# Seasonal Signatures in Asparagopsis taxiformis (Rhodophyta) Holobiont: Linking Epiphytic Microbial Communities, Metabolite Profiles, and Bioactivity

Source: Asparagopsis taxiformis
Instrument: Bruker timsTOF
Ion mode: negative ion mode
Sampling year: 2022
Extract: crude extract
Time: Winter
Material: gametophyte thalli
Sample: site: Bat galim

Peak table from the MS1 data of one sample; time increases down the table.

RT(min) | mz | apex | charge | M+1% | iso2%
4.70 | 179.0350 | 2.9e3 | - | - | -
4.75 | 440.8612 | 1.1e3 | - | - | -
4.81 | 366.7468 | 3.3e3 | - | - | -
4.81 | 336.7543 | 2.5e3 | - | - | -
4.81 | 338.7525 | 2.5e3 | - | - | -
4.81 | 362.7516 | 1.3e3 | - | - | -
4.82 | 294.7624 | 2.6e3 | - | - | -
4.82 | 292.7644 | 2.6e3 | - | - | -
4.84 | 364.7493 | 3.5e3 | - | - | -
4.87 | 118.8906 | 1.4e3 | - | - | -
4.91 | 224.8781 | 1.4e3 | - | - | -
4.93 | 170.8453 | 1.5e3 | - | - | -
4.93 | 434.8428 | 1.4e3 | - | - | -
4.96 | 206.9259 | 1.3e3 | - | - | -
4.98 | 182.9888 | 1.7e3 | - | - | -
5.03 | 418.6611 | 2.7e3 | - | - | -
5.03 | 544.5572 | 1.8e3 | - | - | -
5.05 | 284.7419 | 3.2e3 | - | - | -
5.05 | 402.8338 | 3.2e3 | - | - | -
5.05 | 288.7380 | 3.1e3 | - | - | -
5.05 | 420.6589 | 2.7e3 | - | - | -
5.05 | 546.5565 | 2.0e3 | - | - | -
5.05 | 492.6441 | 1.7e3 | - | - | -
5.05 | 490.6462 | 1.7e3 | - | - | -
5.07 | 306.7846 | 3.3e3 | - | - | -
5.07 | 232.8017 | 2.5e3 | - | - | -
5.09 | 216.8331 | 1.4e3 | - | - | -
5.09 | 478.6196 | 1.2e3 | - | - | -
5.14 | 284.8148 | 4.4e3 | - | - | -
5.14 | 299.0448 | 1.7e3 | - | - | -
5.16 | 138.9402 | 4.2e3 | - | - | -
5.16 | 276.7518 | 2.3e3 | - | - | -
5.16 | 274.7536 | 2.2e3 | - | - | -
5.16 | 440.8603 | 1.2e3 | - | - | -
5.18 | 140.9378 | 3.5e3 | - | - | -
5.18 | 160.9461 | 3.2e3 | - | - | -
5.18 | 254.8890 | 3.1e3 | - | - | -
5.18 | 202.8985 | 2.8e3 | - | - | -
5.18 | 204.8965 | 2.7e3 | - | - | -
5.18 | 126.9221 | 2.4e3 | - | - | -
5.18 | 349.2024 | 1.9e3 | - | - | -
5.18 | 124.9244 | 1.9e3 | - | - | -
5.18 | 312.8225 | 1.5e3 | - | - | -
5.18 | 301.0517 | 1.3e3 | - | - | -
5.25 | 322.7711 | 3.0e3 | - | - | -
5.25 | 324.7681 | 2.9e3 | - | - | -
5.25 | 144.9647 | 1.8e3 | - | - | -
5.27 | 480.6164 | 2.8e3 | - | - | -
5.27 | 221.0672 | 2.4e3 | - | - | -
5.27 | 332.7199 | 2.2e3 | - | - | -
5.27 | 242.7494 | 1.6e3 | - | - | -
5.27 | 241.0748 | 1.6e3 | - | - | -
5.30 | 404.6361 | 4.0e3 | - | - | -
5.30 | 478.6187 | 3.6e3 | - | - | -
5.30 | 194.8040 | 2.5e3 | - | - | -
5.30 | 236.7555 | 2.2e3 | - | - | -
5.30 | 410.6291 | 2.0e3 | - | - | -
5.30 | 476.6210 | 2.0e3 | - | - | -
5.30 | 333.1458 | 1.8e3 | - | - | -
5.30 | 315.1349 | 1.6e3 | - | - | -
5.35 | 286.7944 | 3.6e3 | - | - | -
5.35 | 261.0596 | 2.5e3 | - | - | -
5.35 | 288.7931 | 2.4e3 | - | - | -
5.38 | 240.0787 | 2.7e3 | - | - | -
5.38 | 540.5435 | 2.2e3 | - | - | -
5.42 | 440.1818 | 3.8e3 | - | - | -
5.42 | 500.1242 | 3.7e3 | - | - | -
5.42 | 498.1259 | 3.2e3 | - | - | -
5.42 | 546.1122 | 2.5e3 | - | - | -
5.44 | 502.6632 | 4.3e3 | - | - | -
5.44 | 508.6580 | 4.0e3 | - | - | -
5.44 | 331.1303 | 2.4e3 | - | - | -
5.44 | 309.1713 | 2.3e3 | - | - | -
5.44 | 313.1198 | 2.2e3 | - | - | -
5.47 | 310.7708 | 2.8e3 | - | - | -
5.47 | 312.7681 | 2.4e3 | - | - | -
5.49 | 315.1581 | 4.5e3 | - | - | -
5.49 | 220.1470 | 4.0e3 | - | - | -
5.49 | 355.1506 | 2.8e3 | - | - | -
5.51 | 208.0781 | 2.1e3 | - | - | -
5.53 | 201.0254 | 1.4e3 | - | - | -
5.57 | 333.2077 | 3.2e3 | - | - | -
5.57 | 671.5038 | 1.7e3 | - | - | -
5.57 | 500.6834 | 1.5e3 | - | - | -
5.57 | 182.9889 | 1.2e3 | - | - | -
5.59 | 442.6789 | 2.5e3 | - | - | -
5.59 | 444.6760 | 2.0e3 | - | - | -
5.59 | 440.6798 | 2.0e3 | - | - | -
5.61 | 686.4984 | 4.2e3 | - | - | -
5.61 | 719.4909 | 1.4e3 | - | - | -
5.63 | 692.4923 | 4.3e3 | - | - | -
5.63 | 221.0853 | 3.0e3 | - | - | -
5.63 | 312.8234 | 1.4e3 | - | - | -
5.66 | 288.8835 | 2.4e3 | - | - | -
5.68 | 494.6326 | 2.3e3 | - | - | -
5.68 | 496.6315 | 2.3e3 | - | - | -
5.69 | 240.8336 | 1.5e3 | - | - | -
5.71 | 166.9578 | 1.3e3 | - | - | -
5.73 | 312.9144 | 2.7e3 | - | - | -
5.73 | 654.5093 | 2.5e3 | - | - | -
5.73 | 310.8782 | 1.3e3 | - | - | -
5.75 | 458.6565 | 4.4e3 | - | - | -
5.75 | 140.9783 | 2.6e3 | - | - | -
5.75 | 204.9135 | 2.2e3 | - | - | -
5.75 | 463.7057 | 1.9e3 | - | - | -
5.75 | 652.5110 | 1.5e3 | - | - | -
5.75 | 211.8940 | 1.0e3 | - | - | -
5.77 | 460.6545 | 4.3e3 | - | - | -
5.77 | 465.7036 | 3.0e3 | - | - | -
5.77 | 524.6334 | 2.3e3 | - | - | -
5.77 | 162.9603 | 2.0e3 | - | - | -
5.79 | 170.8451 | 1.3e3 | - | - | -
5.81 | 547.7224 | 4.4e3 | - | - | -
5.81 | 230.8111 | 4.1e3 | - | - | -
5.81 | 468.6580 | 2.3e3 | - | - | -
5.81 | 466.6596 | 1.8e3 | - | - | -
5.81 | 431.0477 | 1.7e3 | - | - | -
5.81 | 218.8315 | 1.3e3 | - | - | -
5.83 | 400.8682 | 3.1e3 | - | - | -
5.86 | 244.9059 | 1.7e3 | - | - | -
5.88 | 471.6507 | 2.6e3 | - | - | -
5.92 | 580.5921 | 2.0e3 | - | - | -
5.92 | 578.5941 | 2.0e3 | - | - | -
5.94 | 138.8753 | 1.7e3 | - | - | -
5.96 | 248.0805 | 2.0e3 | - | - | -
5.96 | 162.9013 | 1.1e3 | - | - | -
5.98 | 167.1078 | 4.5e3 | - | - | -
5.98 | 138.9403 | 2.2e3 | - | - | -
5.98 | 350.8707 | 1.3e3 | - | - | -
6.00 | 376.6686 | 1.4e3 | - | - | -
6.02 | 322.7707 | 4.8e3 | - | - | -
6.02 | 324.7680 | 4.2e3 | - | - | -
6.02 | 526.5957 | 2.4e3 | - | - | -
6.02 | 534.5871 | 2.0e3 | - | - | -
6.02 | 320.7728 | 1.9e3 | - | - | -
6.02 | 497.1670 | 1.5e3 | - | - | -
6.02 | 120.9095 | 1.1e3 | - | - | -
6.05 | 224.8771 | 1.7e3 | - | - | -
6.05 | 136.8776 | 1.7e3 | - | - | -
6.05 | 440.8610 | 1.6e3 | - | - | -
6.07 | 447.6368 | 4.4e3 | - | - | -
6.07 | 532.5483 | 3.8e3 | - | - | -
6.07 | 208.8833 | 3.4e3 | - | - | -
6.07 | 332.7416 | 3.4e3 | - | - | -
6.07 | 449.6345 | 3.1e3 | - | - | -
6.07 | 418.7013 | 2.8e3 | - | - | -
6.07 | 290.7893 | 2.6e3 | - | - | -
6.07 | 445.6394 | 2.4e3 | - | - | -
6.07 | 100.9857 | 2.0e3 | - | - | -
6.10 | 228.8133 | 3.8e3 | - | - | -
6.10 | 330.7441 | 3.3e3 | - | - | -
6.13 | 209.1549 | 1.6e3 | - | - | -
6.13 | 184.8637 | 1.4e3 | - | - | -
6.15 | 144.9648 | 1.6e3 | - | - | -
6.22 | 612.4950 | 4.5e3 | - | - | -
6.22 | 656.4867 | 3.7e3 | - | - | -
6.22 | 614.4941 | 3.5e3 | - | - | -
6.22 | 269.2126 | 2.0e3 | - | - | -
6.22 | 368.6770 | 1.4e3 | - | - | -
6.25 | 622.4868 | 4.6e3 | - | - | -
6.25 | 492.5939 | 2.1e3 | - | - | -
6.25 | 494.5920 | 2.0e3 | - | - | -
6.25 | 248.8145 | 2.0e3 | - | - | -
6.27 | 197.1184 | 4.2e3 | - | - | -
6.27 | 296.7609 | 1.4e3 | - | - | -
6.29 | 376.7091 | 3.8e3 | - | - | -
6.29 | 352.2132 | 3.4e3 | - | - | -
6.29 | 372.1185 | 2.1e3 | - | - | -
6.29 | 310.8779 | 1.2e3 | - | - | -
6.33 | 522.5508 | 4.1e3 | - | - | -
6.33 | 456.6401 | 2.6e3 | - | - | -
6.33 | 458.6378 | 1.7e3 | - | - | -
6.33 | 184.8635 | 1.4e3 | - | - | -
6.33 | 250.8127 | 1.3e3 | - | - | -
6.34 | 666.5931 | 4.8e3 | - | - | -
6.34 | 664.5964 | 2.6e3 | - | - | -
6.34 | 136.8776 | 1.4e3 | - | - | -
6.36 | 668.5912 | 4.5e3 | - | - | -
6.36 | 670.5887 | 2.6e3 | - | - | -
6.36 | 223.0284 | 2.3e3 | - | - | -
6.38 | 440.8609 | 1.4e3 | - | - | -
6.40 | 292.7645 | 3.8e3 | - | - | -
6.40 | 714.5799 | 3.4e3 | - | - | -
6.40 | 712.5813 | 3.0e3 | - | - | -
6.40 | 716.5769 | 2.9e3 | - | - | -
6.40 | 244.9060 | 1.3e3 | - | - | -
6.46 | 589.0327 | 2.5e3 | - | - | -
6.46 | 241.2175 | 1.8e3 | - | - | -
6.46 | 668.9594 | 1.7e3 | - | - | -
6.46 | 670.9567 | 1.5e3 | - | - | -
6.48 | 242.7905 | 1.3e3 | - | - | -
6.50 | 294.7624 | 3.6e3 | - | - | -
6.50 | 764.4848 | 2.3e3 | - | - | -
6.50 | 606.6030 | 2.3e3 | - | - | -
6.50 | 766.4826 | 2.1e3 | - | - | -
6.50 | 608.6013 | 1.7e3 | - | - | -
6.52 | 691.2980 | 1.3e3 | - | - | -
6.52 | 144.9649 | 1.2e3 | - | - | -
6.55 | 416.8467 | 2.3e3 | - | - | -
6.55 | 596.5751 | 2.0e3 | - | - | -
